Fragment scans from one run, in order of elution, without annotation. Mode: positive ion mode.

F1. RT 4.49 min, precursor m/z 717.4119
- +++ (>30%): 229.1543, 246.0909, 359.1740, 472.2525, 571.3252, 600.3426, 717.4126
- ++ (5-30%): 227.1732, 243.1368, 263.1367, 358.2137, 360.1724, 458.2403, 473.2830, 543.3330, 572.3301, 601.3478, 714.4200

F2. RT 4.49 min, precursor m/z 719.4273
- +++ (>30%): 246.0883, 359.1740, 472.2582, 571.3288, 717.4130, 717.7509, 719.4307
- ++ (5-30%): 120.0805, 229.1544, 247.0888, 358.2125, 360.1805, 360.2058, 471.3075, 473.2595, 543.3374, 572.3325, 576.3035

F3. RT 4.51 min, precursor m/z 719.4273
- +++ (>30%): 229.1540, 359.1739, 472.2600, 571.3292, 719.4307
- ++ (5-30%): 246.0930, 341.2144, 360.1722, 427.2295, 440.2867, 458.2451, 473.2616, 543.3331, 570.3558, 572.3308, 573.3412, 716.3915, 717.7438

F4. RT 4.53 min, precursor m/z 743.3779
- +++ (>30%): 215.1381
- ++ (5-30%): 182.0832, 211.1439, 223.0718, 227.1773, 229.1510, 263.1351, 328.2254, 483.2303, 507.2079, 518.2721, 535.2705, 597.2784, 615.3432, 688.3722, 736.7664, 740.4036, 741.4209

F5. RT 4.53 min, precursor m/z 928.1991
- +++ (>30%): 928.2068
- ++ (5-30%): 204.0857, 279.1320, 324.1516, 521.2603, 574.7869, 699.2928, 782.4102, 800.4312, 825.4048, 917.1801, 924.0035, 925.0012, 925.0437, 925.3954, 925.4797, 925.9116, 926.5114

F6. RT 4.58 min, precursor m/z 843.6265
- +++ (>30%): 839.4595, 839.9667, 843.6284
- ++ (5-30%): 120.0790, 159.0937, 183.1094, 270.1816, 273.1812, 313.1715, 696.3724, 713.3691, 724.3488, 758.4209, 791.3717, 840.4531, 841.3846, 841.4865, 841.9746

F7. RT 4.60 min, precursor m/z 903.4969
- +++ (>30%): 477.2676, 903.4957
- ++ (5-30%): 213.1580, 342.1989, 441.2708, 478.2926, 560.2553, 560.3481, 588.3355, 589.3469, 633.3769, 637.3637, 843.4706, 843.9728, 844.4731, 873.6948, 897.1350, 901.4851

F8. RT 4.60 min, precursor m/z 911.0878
- +++ (>30%): 911.0897
- ++ (5-30%): 101.0686, 120.0782, 157.0982, 232.1344, 547.2850, 584.3043, 682.3472, 843.6031, 860.2066, 861.8876, 867.0353, 907.4514, 908.5099, 909.0133, 909.0939, 909.4155, 909.4916

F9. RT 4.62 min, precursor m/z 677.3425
- +++ (>30%): 120.0797, 174.0870, 202.0815, 331.1378, 349.1483, 448.2190, 564.3131, 677.3434
- ++ (5-30%): 207.1151, 229.1168, 235.1078, 332.1213, 350.1521, 417.2410, 577.3064, 668.3336, 668.8332, 669.3294

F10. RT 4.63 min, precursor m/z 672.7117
- +++ (>30%): 118.0847, 120.0799, 201.1277, 213.0858, 229.1164, 263.1390, 303.2057, 360.1489, 429.2065, 430.2158, 443.2469, 479.2281, 507.2222, 526.2518, 577.3141, 615.8381, 643.4141, 672.7101

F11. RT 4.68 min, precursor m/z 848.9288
- +++ (>30%): 159.1106, 187.1058, 189.1226, 300.1885, 774.1292, 848.9284
- ++ (5-30%): 301.1954, 376.2219, 774.3785, 774.6375, 802.0095, 802.6485, 802.9035, 803.1591, 807.9855, 844.4211, 844.9112, 846.9868

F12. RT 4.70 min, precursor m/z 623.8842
- +++ (>30%): 247.1111
- ++ (5-30%): 86.0955, 120.0814, 132.1011, 159.0876, 185.1630, 187.1423, 207.1116, 213.1609, 215.1380, 228.1344, 229.1481, 248.1153, 249.1105, 328.1809, 329.1591, 614.2983, 622.0280

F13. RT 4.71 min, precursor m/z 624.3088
- +++ (>30%): 247.1100
- ++ (5-30%): 120.0824, 136.0726, 185.1637, 213.1598, 219.1506, 248.1136, 487.7570, 529.1945, 622.0296
- + (<5%): 186.1614, 187.1476, 199.1440, 201.1124, 249.1043, 509.0694, 549.7852, 618.1063

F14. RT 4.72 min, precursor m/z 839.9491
- +++ (>30%): 440.2148, 511.2870, 539.2821, 540.2909, 839.9467
- ++ (5-30%): 243.1687, 448.2259, 494.2538, 512.2955, 615.3224, 706.3766, 757.3945, 783.9469, 797.3736, 830.4380, 830.9275, 837.4528, 838.4020

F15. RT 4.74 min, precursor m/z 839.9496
- +++ (>30%): 381.1750, 440.2174, 539.2779, 839.9484
- ++ (5-30%): 216.0991, 412.2202, 441.2213, 442.2703, 494.2574, 649.3531, 706.3835, 708.3981, 756.9051, 796.8990, 830.9591, 831.4656, 836.4702, 838.4217

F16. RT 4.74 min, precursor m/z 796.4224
- +++ (>30%): 796.4199
- ++ (5-30%): 203.1065, 279.1707, 346.1207, 408.2356, 459.2132, 489.2841, 563.3325, 572.2905, 645.3391, 657.3495, 657.8472, 664.3837, 700.3593, 702.3874, 713.8800, 714.3734, 783.9044

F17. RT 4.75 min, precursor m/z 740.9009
- +++ (>30%): 102.0549, 116.0731, 159.0904, 187.1031, 215.1403, 229.1555, 231.0579, 235.1078, 246.0908, 328.2192, 386.1965, 448.2261, 590.5548, 598.9694, 658.8236, 682.6935, 738.6572, 738.9052

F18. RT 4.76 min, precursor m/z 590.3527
- +++ (>30%): 201.1240, 212.1044, 229.1176, 325.1833, 342.2021, 343.2031, 442.2661
- ++ (5-30%): 86.0986, 120.0823, 228.1336, 231.1723, 280.1682, 314.2087, 341.2181, 425.2478, 441.2624, 443.2639, 509.2693

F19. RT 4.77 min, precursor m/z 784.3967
- +++ (>30%): 657.3489, 784.4068
- ++ (5-30%): 104.0534, 120.0803, 166.0850, 207.1075, 229.1494, 318.1784, 334.1697, 347.1558, 430.7264, 563.2659, 603.0323, 625.3199, 667.3380, 674.9257, 739.8728, 782.5704

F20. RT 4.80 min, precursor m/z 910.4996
- +++ (>30%): 425.2744, 486.2302, 682.3544, 683.3589
- ++ (5-30%): 169.1321, 229.1538, 373.1670, 426.2769, 487.2422, 654.3589, 656.3633, 684.3791, 856.2438, 906.9390, 907.4651, 907.9420, 908.4369, 910.4973

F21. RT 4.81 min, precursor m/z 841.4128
- +++ (>30%): 841.4103
- ++ (5-30%): 136.0750, 187.0719, 189.1253, 202.0862, 219.0962, 258.1098, 276.1171, 347.1557, 349.1523, 448.2184, 460.2400, 703.8561, 704.3506, 797.3846
- + (<5%): 331.1418, 542.2327, 796.8942

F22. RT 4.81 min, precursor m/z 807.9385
- +++ (>30%): 229.1526
- ++ (5-30%): 175.0714, 230.1592, 231.1567, 243.1644, 407.7490, 413.2281, 635.3508, 644.3282, 644.8293, 694.3632, 696.6198, 747.6567, 758.8625, 770.1768, 806.1635, 806.2592, 807.9445

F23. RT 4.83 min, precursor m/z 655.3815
- +++ (>30%): 212.1027, 229.1531, 246.0908, 359.1740, 442.2645, 472.2554, 571.3265
- ++ (5-30%): 159.0927, 167.0805, 201.1229, 231.1706, 325.1844, 341.2170, 360.1783, 425.2399, 458.2428, 509.2650, 622.3569

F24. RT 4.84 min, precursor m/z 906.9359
- +++ (>30%): 682.3553, 906.9330
- ++ (5-30%): 179.9737, 229.1600, 583.2969, 654.3616, 695.9136, 701.3537, 724.3271, 774.0850, 774.6438, 804.6228, 838.9747, 862.0187, 896.4509, 904.4271, 904.4669, 904.9565

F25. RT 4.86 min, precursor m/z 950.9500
- +++ (>30%): 950.9485
- ++ (5-30%): 204.0831, 356.1977, 465.2492, 500.2522, 566.9822, 703.6550, 742.4221, 807.4481, 840.4535, 862.4108, 868.2774, 885.4619, 897.9366, 913.9089, 946.4645, 947.9543, 948.8660

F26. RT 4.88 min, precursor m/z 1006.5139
- +++ (>30%): 1006.5123
- ++ (5-30%): 215.1364, 229.1513, 243.1326, 431.1760, 546.7386, 556.2903, 671.3360, 715.6583, 848.3894, 872.4449, 929.7353, 943.9956, 964.6025, 1002.8341, 1003.6085, 1004.5111, 1004.9823

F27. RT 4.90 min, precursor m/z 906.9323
- +++ (>30%): 906.9302
- ++ (5-30%): 229.1554, 276.1209, 769.3881, 770.3749, 904.4481, 904.9583, 905.4228
- + (<5%): 745.3806, 752.3622, 761.9150, 769.8765, 819.4996, 852.8665, 862.4091, 892.4456, 897.9380, 898.4294

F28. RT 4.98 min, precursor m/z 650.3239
- +++ (>30%): 120.0827, 129.1009, 215.1205, 243.1182, 372.1549
- ++ (5-30%): 102.0544, 166.0850, 187.1130, 207.1072, 216.1241, 229.1151, 279.1725, 311.0075, 368.2309, 485.2426, 613.8127, 638.3374, 644.8530

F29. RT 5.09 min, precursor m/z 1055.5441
- +++ (>30%): 1055.5422
- ++ (5-30%): 215.1413, 232.1429, 375.2147, 569.2905, 665.3707, 692.8466, 747.7239, 869.4508, 933.9045, 965.2046, 966.9925, 987.2560, 1019.5770, 1022.0425, 1025.1508, 1052.4963, 1053.4521

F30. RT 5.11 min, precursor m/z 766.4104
- +++ (>30%): 766.4130
- ++ (5-30%): 86.0950, 107.9668, 159.0928, 245.2377, 254.1195, 279.1749, 299.2019, 556.6152, 560.3254, 607.3273, 612.2794, 616.1723, 647.3643, 688.3568, 721.9695, 757.5897, 761.6525

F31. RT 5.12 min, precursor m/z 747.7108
- +++ (>30%): 246.0907, 747.7125
- ++ (5-30%): 104.0534, 201.0685, 218.0937, 333.1233, 434.1893, 435.1743, 463.1650, 605.5465, 606.5568, 660.3505, 703.3696, 704.3760, 741.3770, 741.7100, 742.0311, 742.3831

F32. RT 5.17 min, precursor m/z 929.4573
- +++ (>30%): 929.4529
- ++ (5-30%): 201.1290, 263.1280, 288.1972, 345.1944, 373.1863, 396.1748, 483.2899, 564.3242, 617.2973, 777.2529, 797.3985, 828.4016, 844.1323, 851.4442, 865.8693, 926.4764, 926.9908

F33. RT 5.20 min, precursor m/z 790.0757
- +++ (>30%): 603.5317, 605.5496
- ++ (5-30%): 184.0746, 339.9513, 401.6974, 438.7200, 500.2831, 507.2769, 604.5415, 606.5555, 607.5579, 613.8284, 663.3729, 724.0351, 761.6459, 783.4226, 785.9597, 787.6746

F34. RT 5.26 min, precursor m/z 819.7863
- +++ (>30%): 557.3178, 756.4199, 819.7878
- ++ (5-30%): 203.0689, 300.1186, 558.3295, 628.3583, 629.3572, 640.3387, 681.3458, 737.8968, 738.3881, 752.0929, 752.4308, 752.7701, 753.0949, 757.4216, 794.4294

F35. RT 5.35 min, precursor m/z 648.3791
- +++ (>30%): 229.1538
- ++ (5-30%): 183.0745, 230.1599, 245.0691, 284.1251, 342.2370, 357.1819, 425.2480, 429.2610, 470.2571, 471.2680, 537.2971, 555.8028, 568.3138, 570.3569, 598.3659, 599.3474, 640.3644

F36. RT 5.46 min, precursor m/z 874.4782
- +++ (>30%): 216.0963, 295.1625, 382.1932, 630.3227, 721.3868, 730.3887, 730.8981, 777.9225, 778.4236, 793.4420
- ++ (5-30%): 188.1069, 495.2778, 515.2364, 580.7959, 594.3598, 630.8262, 665.3954, 778.9166

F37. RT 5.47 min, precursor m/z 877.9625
- +++ (>30%): 216.0980, 295.1632, 382.1984, 495.2731, 630.3318, 721.3772, 777.3553, 777.9109, 778.4141, 793.4440, 877.9655
- ++ (5-30%): 173.1274, 201.1245, 496.2828, 686.8737, 778.9232, 786.9204, 794.4343

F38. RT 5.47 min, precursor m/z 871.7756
- +++ (>30%): 345.1921, 871.7728
- ++ (5-30%): 229.1605, 325.1800, 373.1913, 550.2740, 688.2855, 704.3893, 713.9123, 764.6713, 774.9193, 778.4417, 866.4251, 868.4630, 868.9514, 869.4662, 869.9140, 870.1191

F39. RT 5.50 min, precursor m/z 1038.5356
- +++ (>30%): 403.1800
- ++ (5-30%): 246.1803, 277.1511, 279.1280, 401.1885, 404.1832, 516.2697, 517.2664, 703.3555, 891.4131, 922.0158, 930.4891, 968.8848, 990.4289, 993.9996, 1032.5010, 1034.4960, 1038.5304

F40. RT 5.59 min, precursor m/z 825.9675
- +++ (>30%): 306.1455, 390.1800, 434.2418, 547.3281, 646.3903, 825.9667
- ++ (5-30%): 129.1037, 234.1226, 242.1841, 262.1157, 435.2444, 519.2165, 647.3949, 666.2869, 673.4012, 739.4349, 759.4709, 779.3617

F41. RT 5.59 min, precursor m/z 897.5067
- +++ (>30%): 519.2265, 576.3173, 817.4677, 897.5069
- ++ (5-30%): 136.0739, 161.0880, 448.2186, 666.2789, 689.4011, 690.3961, 767.4251, 788.4699, 789.4620, 816.9619, 817.9541, 875.4350, 892.4566, 893.4503

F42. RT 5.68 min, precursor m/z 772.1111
- +++ (>30%): 86.0955, 184.0730, 229.1186, 246.1434, 580.8017, 637.3399, 693.8726
- ++ (5-30%): 185.1270, 215.1398, 216.0983, 342.2056, 464.2728, 581.2992, 627.3347, 637.8407, 686.4305, 694.8738, 768.9206

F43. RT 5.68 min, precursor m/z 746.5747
- +++ (>30%): 184.0731, 605.5513, 606.5505
- ++ (5-30%): 120.0824, 159.0879, 182.0774, 446.6961, 541.3305, 545.8240, 607.5610, 714.3531, 742.6779, 742.8992, 743.4297, 743.6464, 743.9072, 744.1466, 744.3823

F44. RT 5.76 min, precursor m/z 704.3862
- +++ (>30%): 184.0726
- ++ (5-30%): 185.0741, 217.1336, 339.2888, 340.2932, 561.5187, 704.3898
- + (<5%): 209.1197, 212.1454, 245.1236, 364.2526, 406.1256, 421.2373, 571.3235, 596.0114, 596.4072, 671.3386, 674.8123

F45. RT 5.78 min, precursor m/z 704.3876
- +++ (>30%): 184.0726
- ++ (5-30%): 217.1351, 337.2767, 339.2864, 340.2929, 364.2627, 704.3889
- + (<5%): 185.0750, 229.1528, 365.2662, 561.5186, 563.5233, 563.5473, 587.6518, 643.7383, 692.6506, 694.5864, 701.2391

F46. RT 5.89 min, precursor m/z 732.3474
- +++ (>30%): 184.0747, 337.2719, 339.2901, 512.2457, 589.5463, 604.2589, 659.3170
- ++ (5-30%): 104.0527, 338.2763, 340.2847, 392.2845, 482.7107, 590.5468, 591.5704, 604.7670, 660.3248, 661.3092, 730.5620

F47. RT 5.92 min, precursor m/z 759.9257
- +++ (>30%): 184.0735, 274.0908, 366.1365, 577.5220
- ++ (5-30%): 120.0788, 136.0749, 204.0870, 232.0823, 292.0979, 339.2887, 366.3010, 460.2296, 520.5115, 521.5130, 578.5174, 615.5727, 634.6046, 657.2340

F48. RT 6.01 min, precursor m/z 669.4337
- +++ (>30%): 129.1032, 138.0555, 168.0644, 186.0767, 203.1085, 204.0882, 219.1236, 267.1487, 331.2068, 353.1843, 366.1392, 391.2246, 453.3425, 564.1154, 566.4243, 581.8987, 630.6261, 631.6286

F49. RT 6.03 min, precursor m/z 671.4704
- +++ (>30%): 129.1027, 138.0554, 184.0737, 186.1246, 264.2668, 435.3319, 566.4283, 671.4708
- ++ (5-30%): 86.0966, 130.1031, 136.0774, 168.0685, 187.1251, 265.2705, 281.1949, 453.3408, 548.4230, 567.4168

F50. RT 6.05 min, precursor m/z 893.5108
- +++ (>30%): 229.1544
- ++ (5-30%): 136.0710, 342.2377, 357.1683, 527.2794, 583.3408, 585.3419, 623.3364, 629.5497, 630.5514, 630.5969, 640.3533, 698.4073, 704.1310, 786.4149, 792.4329, 868.5123, 869.5102

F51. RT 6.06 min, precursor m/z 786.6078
- +++ (>30%): 184.0737, 603.5320, 605.5478
- ++ (5-30%): 339.2884, 350.2677, 437.2037, 604.5365, 606.5549, 786.6033
- + (<5%): 185.0779, 257.1199, 338.2758, 352.2844, 446.3210, 454.1697, 526.3212, 630.3362, 719.1754

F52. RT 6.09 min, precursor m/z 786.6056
- +++ (>30%): 184.0726, 603.5348, 605.5523, 786.5964
- ++ (5-30%): 119.0872, 185.0753, 186.0781, 257.1233, 366.1423, 369.1875, 437.1956, 438.1949, 486.2747, 604.5358, 606.5493, 642.5889, 676.1259, 783.5789

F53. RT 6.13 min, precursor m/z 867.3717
- +++ (>30%): 453.1667
- ++ (5-30%): 437.1905, 454.1697, 455.1677
- + (<5%): 415.2114, 603.5347, 605.5521, 606.5504

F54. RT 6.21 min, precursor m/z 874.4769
- +++ (>30%): 343.1963, 462.2483
- ++ (5-30%): 101.0715, 187.1474, 215.1346, 232.1670, 306.1498, 344.2035, 463.2604, 534.7821, 722.4005, 790.1063, 793.4500, 801.4344, 833.7877, 834.1206, 872.4917, 872.8132

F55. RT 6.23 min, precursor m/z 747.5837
- +++ (>30%): 184.0726, 605.5474, 606.5492
- ++ (5-30%): 185.0781, 361.2690, 387.2858, 437.2001, 607.5535, 609.5237
- + (<5%): 242.1541, 308.2952, 339.2938, 390.2742, 438.1898, 456.7829, 485.2979, 558.3187, 671.4074

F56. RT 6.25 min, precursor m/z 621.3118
- +++ (>30%): 136.0734, 361.2718
- ++ (5-30%): 155.0171, 157.1012, 175.0836, 177.1626, 185.1232, 203.1815, 245.2304, 249.1565, 250.1618, 277.1494, 298.1370, 305.1705, 362.2737, 484.2839, 569.6559, 571.2974

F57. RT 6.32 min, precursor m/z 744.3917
- +++ (>30%): 184.0723, 605.5460, 606.5524
- ++ (5-30%): 136.0748, 249.1600, 383.1628, 518.2941, 601.5147, 603.5378, 607.5508
- + (<5%): 203.1022, 277.1601, 332.1539, 348.1901, 403.1877, 602.5136, 671.4102, 742.5555

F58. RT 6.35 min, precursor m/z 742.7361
- +++ (>30%): 184.0718, 605.5482
- ++ (5-30%): 136.0768, 277.1514, 601.5167, 603.5319, 604.5333, 606.5449
- + (<5%): 265.2509, 337.2738, 348.1935, 362.2816, 383.1761, 427.2307, 441.2365, 600.5074, 602.5122, 738.7802

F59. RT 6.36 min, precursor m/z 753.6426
- +++ (>30%): 361.2742, 362.2782, 611.5308, 613.5525
- ++ (5-30%): 136.0753, 215.1401, 283.1280, 337.2740, 343.1965, 363.2833, 364.2554, 387.2802, 390.2804, 392.2892, 418.3093, 484.2827, 614.5530, 615.5660

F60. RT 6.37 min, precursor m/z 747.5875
- +++ (>30%): 184.0723, 605.5497
- ++ (5-30%): 361.2686, 606.5502
- + (<5%): 95.0840, 111.1169, 136.0715, 185.0775, 247.2448, 265.2511, 339.2854, 387.2885, 390.2771, 607.5562

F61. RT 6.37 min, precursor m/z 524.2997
- +++ (>30%): 184.0741, 339.2889, 481.2256
- ++ (5-30%): 120.9666, 123.0826, 206.1283, 217.0787, 230.0670, 269.1049, 323.2325, 340.2877, 361.2708, 383.2521, 385.2763, 421.2607, 451.5038, 522.2499, 522.3867

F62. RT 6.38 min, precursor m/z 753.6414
- +++ (>30%): 136.0748, 283.1241, 337.2728, 361.2729, 362.2764, 392.2911, 613.5510
- ++ (5-30%): 101.0723, 184.0741, 215.1385, 343.1920, 363.2857, 364.2577, 387.2892, 390.2843, 609.5234, 611.5405, 614.5564

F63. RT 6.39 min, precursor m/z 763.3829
- +++ (>30%): 184.0717, 274.0902, 577.5214, 760.5797, 761.5766
- ++ (5-30%): 138.0632, 187.1422, 204.0851, 215.1404, 292.1023, 339.2843, 361.2681, 366.1389, 520.4935, 521.5145, 578.5149, 579.5295, 619.6270

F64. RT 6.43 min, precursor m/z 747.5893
- +++ (>30%): 184.0721, 605.5508
- ++ (5-30%): 361.2692, 606.5511, 607.5491
- + (<5%): 168.0676, 185.0774, 186.0801, 265.2541, 266.2562, 339.2880, 387.2906, 390.2740, 473.2036, 603.5300

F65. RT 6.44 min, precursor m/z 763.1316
- +++ (>30%): 184.0721, 274.0887, 577.5153
- ++ (5-30%): 120.0831, 157.0841, 168.0661, 185.0821, 187.1439, 204.0916, 253.1152, 264.2670, 366.1395, 520.5082, 578.5123, 579.5478, 605.5497, 760.5887, 761.5842

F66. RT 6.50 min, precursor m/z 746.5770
- +++ (>30%): 184.0725, 605.5481
- ++ (5-30%): 185.0757, 606.5500
- + (<5%): 265.2491, 308.2899, 339.2897, 607.5592

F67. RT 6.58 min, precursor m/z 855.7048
- +++ (>30%): 184.0741
- ++ (5-30%): 104.1071, 109.0679, 121.1270, 173.1218, 185.0743, 226.0786, 239.0817, 247.1287, 366.1412, 542.3201, 599.5095, 630.3041, 652.9990, 807.9075, 852.6930, 853.6843, 855.6940

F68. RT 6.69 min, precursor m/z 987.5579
- +++ (>30%): 358.1718, 359.1780
- ++ (5-30%): 293.1037, 366.1409, 462.3013, 471.2599, 472.2626, 480.3160, 502.2869, 504.3082, 505.3257, 506.3264, 511.2776, 528.3374, 605.5460, 875.7681, 942.1614, 969.7548

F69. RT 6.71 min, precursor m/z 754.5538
- +++ (>30%): 260.1942, 337.2705, 339.2899, 361.2702, 362.2725, 363.2824, 382.2707, 467.3649, 495.3510, 613.5463
- ++ (5-30%): 184.0733, 268.2231, 383.2734, 392.2921, 437.1910, 468.3568, 614.5546, 615.5666

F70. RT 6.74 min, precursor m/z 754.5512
- +++ (>30%): 361.2722, 363.2860, 382.2682, 754.5428
- ++ (5-30%): 184.0733, 260.1924, 282.2792, 307.2975, 337.2692, 338.2758, 339.2910, 362.2740, 389.3026, 392.2920, 393.2954, 611.5311, 613.5572, 615.5657

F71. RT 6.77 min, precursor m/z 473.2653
- +++ (>30%): 433.2315
- ++ (5-30%): 195.0063, 313.2739, 415.2227
- + (<5%): 88.0420, 97.0630, 140.0642, 145.9993, 176.9992, 179.1069, 192.9554, 243.1227, 353.2596, 419.2375, 433.3194, 434.2358, 439.2716, 442.7372

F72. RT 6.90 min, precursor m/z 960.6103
- +++ (>30%): 339.2882, 480.3060
- ++ (5-30%): 340.2929, 462.2961, 463.2997, 481.3102, 482.3113
- + (<5%): 419.2531, 482.3580

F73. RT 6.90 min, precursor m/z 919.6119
- +++ (>30%): 339.2888, 397.2708, 440.3122, 480.3052
- ++ (5-30%): 216.0661, 299.2902, 340.2913, 422.3039, 441.3157, 462.2964, 463.3034, 481.3114, 502.2814
- + (<5%): 341.3010, 464.3039, 482.3602, 655.5579, 656.5656

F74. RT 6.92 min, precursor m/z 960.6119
- +++ (>30%): 339.2878, 480.3065, 482.3584
- ++ (5-30%): 340.2892, 462.2948, 463.2986, 481.3101, 483.3632
- + (<5%): 419.2520

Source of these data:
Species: Homo sapiens
Mass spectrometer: maXis
Study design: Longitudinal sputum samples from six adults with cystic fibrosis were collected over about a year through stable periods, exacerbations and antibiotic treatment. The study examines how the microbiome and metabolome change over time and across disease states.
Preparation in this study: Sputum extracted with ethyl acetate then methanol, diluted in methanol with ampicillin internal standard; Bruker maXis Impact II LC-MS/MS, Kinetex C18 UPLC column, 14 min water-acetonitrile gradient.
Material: sputum
Method: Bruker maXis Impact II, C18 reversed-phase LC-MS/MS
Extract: ethyl acetate and methanol
Clinical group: cystic fibrosis
Dataset: Longitudinal CF Sputum Samples
